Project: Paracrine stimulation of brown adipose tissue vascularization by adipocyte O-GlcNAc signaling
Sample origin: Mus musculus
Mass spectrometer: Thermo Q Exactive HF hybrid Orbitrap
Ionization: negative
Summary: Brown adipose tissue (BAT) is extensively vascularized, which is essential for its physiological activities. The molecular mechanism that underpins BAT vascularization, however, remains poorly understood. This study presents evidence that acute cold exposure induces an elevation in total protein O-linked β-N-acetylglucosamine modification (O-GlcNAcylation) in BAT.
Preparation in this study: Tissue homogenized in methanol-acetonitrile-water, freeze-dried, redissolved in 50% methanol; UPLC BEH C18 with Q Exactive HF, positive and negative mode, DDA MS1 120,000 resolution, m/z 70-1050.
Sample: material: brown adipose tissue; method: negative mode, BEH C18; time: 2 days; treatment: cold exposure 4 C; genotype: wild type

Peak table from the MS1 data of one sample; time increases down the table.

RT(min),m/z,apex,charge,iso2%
1.08,96.970,2.1e5,-,-
1.08,103.040,1.8e5,-,-
1.08,176.039,1.5e5,1,5
1.08,192.034,1.0e5,-,-
1.08,368.077,8.9e4,1,-
1.08,200.056,8.1e4,-,-
1.08,420.108,2.9e4,-,-
1.08,181.051,2.7e4,-,-
1.08,327.023,1.8e4,-,-
1.08,245.086,1.6e4,-,-
1.08,436.103,1.6e4,-,-
1.09,111.020,2.0e5,-,-
1.09,462.172,8.4e4,1,-
1.09,110.025,8.0e4,-,-
1.09,115.040,7.1e4,-,-
1.09,124.040,6.6e4,-,-
1.09,374.157,4.8e4,1,-
1.09,454.113,4.6e4,1,-
1.09,165.019,4.5e4,-,-
1.09,152.035,2.8e4,-,-
1.09,134.018,2.7e4,-,-
1.09,244.059,2.3e4,-,-
1.09,140.035,2.2e4,-,-
1.09,197.032,2.2e4,-,-
1.09,204.041,1.7e4,-,-
1.09,76.516,1.7e4,-,-
1.09,206.013,1.7e4,-,-
1.09,511.142,1.3e4,-,-
1.10,231.135,5.4e4,-,-
1.10,111.009,2.6e4,-,-
1.10,302.135,1.3e4,-,-
1.11,128.035,6.2e4,-,-
1.11,214.049,3.5e4,-,-
1.11,258.134,3.2e4,-,-
1.11,211.047,2.0e4,-,-
1.12,134.110,8.6e4,-,-
1.12,198.075,8.0e4,1,-
1.13,191.020,1.9e5,-,-
1.13,260.045,4.9e4,-,-
1.15,309.112,6.5e4,1,-
1.15,263.044,1.4e4,-,-
1.16,237.088,3.0e4,1,-
1.16,254.080,2.5e4,-,-
1.16,246.017,2.0e4,-,-
1.16,258.182,1.6e4,-,-
1.17,101.024,9.8e4,-,-
1.17,208.985,2.0e4,-,-
1.19,126.002,2.0e5,1,5
1.19,103.040,1.5e5,-,-
1.19,169.992,1.5e5,1,5
1.20,281.099,7.9e4,-,-
1.21,201.124,3.8e4,-,-
1.21,173.082,3.5e4,-,-
1.21,162.940,1.5e4,-,-
1.22,146.966,2.4e5,-,-
1.22,166.051,6.2e4,-,-
1.22,128.018,3.0e4,-,-
1.23,119.947,2.4e4,-,-
1.24,217.119,2.3e4,1,-
1.24,202.108,1.4e4,-,-
1.25,161.046,8.5e4,-,-
1.26,116.072,1.5e5,-,-
1.30,75.009,2.8e5,-,-
1.31,200.965,1.7e4,-,-
1.31,138.056,1.4e4,-,-
1.32,145.051,1.8e4,-,-
1.33,116.072,1.3e5,-,-
1.35,75.009,2.9e5,-,-
1.37,279.098,9.1e4,1,-
1.37,101.024,8.9e4,-,-
1.37,111.020,3.8e4,-,-
1.37,261.088,3.1e4,1,-
1.38,133.014,1.8e5,-,-
1.39,124.007,7.4e4,-,-
1.39,191.946,1.4e4,-,-
1.40,75.009,2.9e5,-,-
1.42,187.109,6.2e4,1,-
1.42,227.067,1.8e4,-,-
1.43,122.025,1.1e5,-,-
1.43,101.024,8.9e4,-,-
1.44,96.970,1.0e5,-,-
1.44,179.056,1.5e4,-,-
1.46,174.956,3.4e5,-,-
1.46,161.046,7.8e4,-,-
1.47,75.009,3.1e5,-,-
1.47,119.036,1.9e4,-,-
1.50,88.988,1.4e5,-,-
1.52,75.009,3.2e5,-,-
1.55,262.129,1.7e4,-,-
1.55,292.140,1.3e4,-,-
1.56,101.024,8.6e4,-,-
1.57,103.040,1.0e5,-,-
1.57,135.031,4.7e4,-,-
1.58,116.072,1.2e5,-,-
1.58,122.025,1.0e5,-,-
1.58,335.061,4.7e4,-,-
1.58,87.009,3.3e4,-,-
1.58,352.051,3.2e4,-,-
1.59,158.979,1.3e5,-,-
1.63,365.050,4.3e4,1,-
1.63,557.137,2.9e4,-,-
1.64,116.072,1.0e5,-,-
1.64,397.031,4.1e4,-,-
1.64,145.051,1.7e4,-,-
1.64,392.088,1.5e4,-,-
1.65,535.153,1.2e5,1,4
1.65,268.071,6.0e4,-,-
1.66,75.009,2.9e5,-,-
1.66,101.024,9.1e4,-,-
1.66,303.050,8.0e4,1,31
1.66,135.031,7.0e4,1,-
1.66,357.069,2.5e4,1,-
1.66,619.108,2.0e4,1,-
1.66,603.129,1.4e4,1,-
1.67,116.072,1.1e5,-,-
1.67,88.040,3.4e4,-,-
1.67,351.035,1.9e4,-,-
1.68,126.905,1.4e5,-,-
1.68,381.054,3.3e4,1,19
1.68,145.051,1.8e4,-,-
1.70,586.096,1.3e4,1,-
1.74,130.087,3.0e5,-,-
1.74,159.979,2.9e4,-,-
1.75,75.009,3.0e5,-,-
1.75,158.979,2.2e5,1,14
1.75,122.025,1.0e5,-,-
1.77,190.054,9.3e4,-,-
1.78,122.025,1.0e5,-,-
1.79,112.986,9.0e4,-,-
1.80,282.084,1.8e4,-,-
1.80,190.054,1.7e5,-,-
1.81,88.988,1.1e5,-,-
1.81,105.019,4.6e4,-,-
1.81,130.984,4.5e4,-,-
1.81,145.051,1.9e4,-,-
1.82,116.072,9.6e4,-,-
1.84,126.905,1.4e5,-,-
1.84,122.025,9.9e4,-,-
1.85,75.009,3.1e5,-,-
1.86,190.054,3.1e5,1,5
1.89,145.051,2.1e4,-,-
1.89,122.025,9.9e4,-,-
1.89,101.024,8.5e4,-,-
1.92,146.966,2.2e5,-,-
1.92,288.936,2.5e4,-,-
1.95,116.072,9.1e4,-,-
1.97,131.071,9.5e4,1,-
1.98,129.976,2.4e4,-,-
2.00,126.905,1.4e5,-,-
2.00,306.925,1.6e4,-,-
2.03,146.961,4.8e4,-,-
2.04,88.988,1.1e5,-,-
2.04,179.056,1.4e4,-,-
2.08,145.051,1.8e4,-,-
2.10,122.025,1.0e5,-,-
2.13,103.040,8.8e4,-,-
2.13,116.072,8.8e4,-,-
2.13,161.046,8.4e4,-,-
2.17,684.144,1.3e4,1,-
2.18,662.159,2.1e5,1,8
2.18,130.087,2.1e5,-,-
2.18,122.025,1.0e5,-,-
2.18,325.107,1.9e4,1,-
2.18,330.575,1.7e4,2,-
2.19,164.927,1.4e4,-,-
2.22,146.966,2.2e5,-,-
2.22,156.067,1.7e4,-,-
2.22,191.946,2.6e4,-,-
2.23,304.914,1.8e4,-,-
2.25,105.019,2.2e4,-,-
2.26,190.054,2.0e5,1,5
2.29,158.979,1.1e5,-,-
2.29,130.087,2.1e5,-,-
2.29,126.905,1.1e5,-,-
2.29,179.056,1.7e4,-,-
2.31,232.028,1.4e4,-,-
2.31,237.091,2.7e5,1,4
2.31,164.067,3.4e4,-,-
2.31,135.031,1.4e4,-,-
2.32,322.069,1.4e4,-,-
2.33,88.988,3.8e4,-,-
2.33,111.020,3.6e4,-,-
2.33,287.082,1.6e4,-,-
2.33,227.140,1.4e4,-,-
2.36,101.024,9.9e4,-,-
2.36,116.072,9.5e4,-,-
2.36,103.040,8.5e4,-,-
2.36,278.052,4.4e4,-,-
2.36,145.051,1.8e4,-,-
2.36,173.097,1.5e4,-,-
2.36,173.009,1.4e4,-,-
2.36,233.012,1.3e4,-,-
2.37,130.992,1.1e5,-,-
2.37,303.060,2.9e4,-,-
2.37,134.895,2.2e4,-,-
2.37,389.088,1.9e4,-,-
2.37,165.078,1.6e4,-,-
2.37,135.031,1.4e4,-,-
2.38,115.004,4.7e4,-,-
2.38,164.077,2.9e4,-,-
2.38,163.930,2.5e4,-,-
2.38,164.215,2.2e4,-,-
2.38,413.103,1.7e4,-,-
2.39,133.014,9.0e4,-,-
2.39,219.014,5.4e4,1,-
2.39,346.056,4.9e4,1,-
2.39,257.049,1.4e4,-,-
2.39,362.017,1.3e4,-,-
2.40,172.099,3.2e5,-,-
2.40,156.076,1.1e5,-,-
2.40,294.029,7.4e4,1,-
2.40,191.020,7.2e4,-,-
2.40,232.059,5.2e4,1,-
2.40,397.125,2.0e4,1,-
2.40,188.986,1.6e4,-,-
2.40,175.106,1.4e4,-,-
2.41,252.055,1.1e5,1,5
2.41,158.082,9.0e4,1,-
2.41,249.049,3.8e4,1,-
2.41,88.040,3.3e4,-,-
2.41,115.921,2.5e4,-,-
2.41,406.155,1.6e4,-,-
2.41,258.079,1.4e4,-,-
2.41,422.133,1.3e4,-,-
2.42,122.025,1.3e5,-,-
2.42,269.030,1.9e4,-,-
2.42,241.089,1.9e4,-,-
2.42,240.000,1.5e4,-,-
2.43,446.110,5.9e4,1,-
2.43,170.082,1.5e4,-,-
2.43,451.101,1.5e4,-,-
2.43,267.146,1.4e4,-,-
2.43,481.090,1.3e4,-,-
2.45,75.009,1.3e5,-,-
2.45,292.130,1.4e4,-,-
2.46,143.071,1.5e4,-,-
2.46,368.046,1.4e4,-,-
2.46,346.064,1.3e4,-,-
2.48,130.087,2.0e5,-,-
2.48,111.020,3.3e4,-,-
2.48,116.072,9.2e4,-,-
2.51,341.085,2.4e4,1,14
2.52,158.979,1.4e5,-,-
2.52,221.093,1.4e4,-,-
2.54,112.986,9.7e4,-,-
2.54,111.020,3.2e4,-,-
2.54,122.025,1.2e5,-,-
2.54,116.072,8.7e4,-,-
2.55,130.087,1.9e5,-,-
2.57,146.966,2.9e5,-,-
2.58,75.009,1.2e5,-,-
2.58,357.089,1.3e5,1,4
2.59,251.097,1.3e4,-,-
2.60,281.108,9.4e4,-,-
2.61,263.097,9.4e4,1,-
2.61,220.065,1.7e4,-,-
2.62,122.025,1.2e5,-,-
2.62,116.072,8.4e4,-,-
2.62,146.961,5.5e4,1,-
2.62,188.093,1.7e4,-,-
2.62,258.044,1.6e4,-,-
2.64,447.188,1.6e4,1,-
2.65,130.087,2.0e5,-,-
2.65,191.946,3.8e4,-,-
2.66,304.914,2.4e4,-,-
2.66,302.118,2.4e4,-,-
2.66,175.969,1.5e4,-,-
2.67,146.966,3.0e5,-,-
2.67,145.051,1.8e4,-,-
2.68,130.087,1.8e5,-,-
2.68,119.947,3.3e4,-,-
2.68,288.936,2.4e4,-,-
2.69,75.009,1.1e5,-,-
2.70,241.083,1.6e5,1,-
2.70,287.088,1.0e5,1,-
2.70,304.078,7.5e4,1,-
2.70,277.059,7.0e4,1,30
2.70,145.942,2.0e4,-,-
2.71,182.046,6.8e4,-,-
2.71,991.213,4.4e4,1,21
2.72,158.082,4.4e4,1,-
2.73,130.087,1.9e5,-,-
2.73,116.072,8.1e4,-,-
2.74,257.969,3.2e4,-,-
2.75,187.098,8.4e4,1,-
2.75,178.051,4.2e4,-,-
2.75,341.085,3.0e4,-,-
2.76,122.025,1.2e5,-,-
2.76,112.986,1.1e5,-,-
2.76,138.056,5.7e4,1,-
2.76,432.103,2.1e4,-,-
2.76,93.035,1.9e4,-,-
2.76,145.051,1.7e4,-,-
2.77,243.081,1.8e4,-,-
2.78,137.025,9.8e4,1,-
2.78,129.056,4.5e4,1,-
2.78,328.045,1.3e4,-,-
2.79,469.278,2.0e4,1,-
2.79,296.100,1.6e4,-,-
2.80,146.966,2.9e5,-,-
2.80,164.927,2.0e4,-,-
2.82,447.188,1.6e4,1,-
2.84,326.124,2.7e4,1,-
2.84,236.093,1.3e4,-,-
2.85,180.067,4.0e4,-,-
2.86,130.087,1.8e5,-,-
2.86,75.009,1.0e5,-,-
2.86,146.961,5.7e4,-,-
2.86,129.976,2.8e4,-,-
2.86,165.056,2.0e4,-,-
2.87,265.119,2.5e4,1,-
2.87,312.095,1.7e5,1,-
2.87,134.047,7.3e4,1,-
2.87,329.085,6.7e4,1,-
2.87,302.066,6.4e4,1,38
2.87,266.089,2.4e4,-,-
2.87,242.943,1.9e4,-,-
2.88,208.114,2.2e5,-,-
2.88,122.025,1.2e5,-,-
2.88,571.131,4.2e4,1,-
2.88,251.078,2.2e4,-,-
2.90,685.137,2.6e4,2,-
2.90,322.094,3.1e4,-,-
2.90,406.059,1.4e4,-,-
2.91,296.114,4.7e4,1,-
2.91,121.081,2.1e4,-,-
2.91,305.144,1.4e4,-,-
2.91,359.109,1.3e4,-,-
2.92,221.093,2.3e5,1,-
2.92,276.101,1.1e5,1,-
2.92,116.072,9.2e4,-,-
2.92,338.072,6.0e4,1,-
2.92,501.187,4.1e4,-,-
2.92,602.279,2.3e4,1,-
2.92,306.071,1.4e4,-,-
2.92,292.075,1.4e4,-,-
2.93,257.049,2.4e4,1,-
2.93,268.069,2.1e4,-,-
2.93,485.210,2.0e4,-,-
2.93,209.105,1.9e4,-,-
2.93,264.049,1.9e4,-,-
2.93,328.188,1.8e4,-,-
2.93,328.073,1.8e4,-,-
2.95,439.217,1.6e5,1,3
2.95,664.304,3.9e4,-,-
2.95,235.109,3.6e4,-,-
2.95,648.327,3.1e4,1,-
2.95,455.191,3.0e4,1,-
2.95,492.194,2.8e4,1,-
2.95,146.091,2.5e4,-,-
2.95,208.318,2.2e4,-,-
2.95,222.026,2.0e4,-,-
2.95,314.172,1.6e4,-,-
2.95,423.243,1.4e4,-,-
2.96,293.091,1.6e5,1,-
2.96,417.235,1.4e5,1,-
2.96,429.199,1.4e5,1,-
2.96,191.020,9.2e4,1,-
2.96,120.076,7.6e4,-,-
2.96,209.111,7.2e4,1,-
2.96,266.072,6.0e4,-,-
2.96,121.030,5.8e4,-,-
2.96,87.009,3.7e4,-,-
2.96,259.130,2.5e4,-,-
2.96,465.175,2.0e4,-,-
2.96,164.124,2.0e4,-,-
2.96,438.211,1.9e4,-,-
2.96,110.976,1.9e4,-,-
2.96,472.218,1.9e4,-,-
2.96,416.229,1.8e4,-,-
2.96,277.117,1.7e4,-,-
2.96,244.090,1.6e4,-,-
2.96,355.198,1.4e4,-,-
2.96,195.051,1.3e4,-,-
2.96,122.025,1.3e5,-,-
2.96,124.007,1.2e5,-,-
2.96,133.014,8.0e4,1,-
2.96,96.970,7.2e4,-,-
2.96,116.929,7.2e4,-,-
2.96,121.082,6.6e4,-,-
2.96,231.044,6.5e4,-,-
2.96,301.130,2.9e4,-,-
2.96,207.910,2.6e4,-,-
2.96,308.099,2.4e4,-,-
2.96,659.273,2.0e4,1,-
2.96,173.009,2.0e4,-,-
2.96,180.034,1.9e4,-,-
2.96,355.235,1.7e4,-,-
2.97,434.185,8.4e4,1,-
2.97,412.204,7.0e4,1,-
2.97,165.019,5.0e4,1,-
2.97,374.087,4.5e4,1,-
2.97,111.020,3.7e4,-,-
2.97,208.985,2.6e4,-,-
2.97,341.183,2.0e4,-,-
2.97,643.296,1.9e4,1,-
2.97,450.159,1.6e4,-,-
2.97,206.101,1.4e4,-,-
2.98,75.009,1.1e5,-,-
2.98,276.054,6.2e4,-,-
